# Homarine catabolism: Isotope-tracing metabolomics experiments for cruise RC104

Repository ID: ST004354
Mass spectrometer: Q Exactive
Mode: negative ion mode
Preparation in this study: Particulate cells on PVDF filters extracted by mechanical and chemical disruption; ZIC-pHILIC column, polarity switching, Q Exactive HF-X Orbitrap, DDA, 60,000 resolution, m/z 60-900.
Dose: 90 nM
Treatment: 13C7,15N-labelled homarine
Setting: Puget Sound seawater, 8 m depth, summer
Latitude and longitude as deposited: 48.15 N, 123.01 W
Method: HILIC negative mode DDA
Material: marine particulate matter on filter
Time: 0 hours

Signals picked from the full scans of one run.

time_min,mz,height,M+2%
3.57,171.067,6.7e4,-
3.57,148.051,6.6e4,-
3.57,157.051,5.9e4,-
3.57,122.035,5.6e4,-
3.57,159.067,5.4e4,-
3.57,146.071,3.9e4,-
3.57,198.078,3.2e4,-
3.57,173.082,3.2e4,-
3.57,172.062,3.2e4,-
3.57,133.040,2.6e4,-
3.57,121.039,2.6e4,-
3.57,135.066,2.4e4,-
3.57,156.056,2.2e4,-
3.57,89.013,2.2e4,-
3.57,161.046,1.8e4,-
3.57,212.025,1.7e4,-
3.57,76.990,1.5e4,-
3.57,294.179,1.3e4,-
3.57,235.953,1.2e4,-
3.57,92.032,1.2e4,-
3.59,149.060,1.3e4,-
3.65,101.034,1.4e4,-
3.68,61.115,8.3e4,-
3.68,61.017,7.7e4,-
3.68,66.008,2.9e4,-
3.70,136.990,5.8e4,-
3.70,186.113,5.3e4,-
3.70,215.055,4.2e4,-
3.72,173.045,2.2e4,-
3.72,182.930,1.4e4,-
3.72,125.899,1.3e4,-
3.72,107.933,1.2e4,-
3.75,145.013,1.5e4,-
3.75,257.150,1.5e4,-
3.75,178.017,1.3e4,-
3.77,115.050,1.4e4,-
3.79,130.040,8.7e4,-
3.79,61.115,8.6e4,-
3.79,131.035,8.3e4,-
3.79,159.066,5.9e4,-
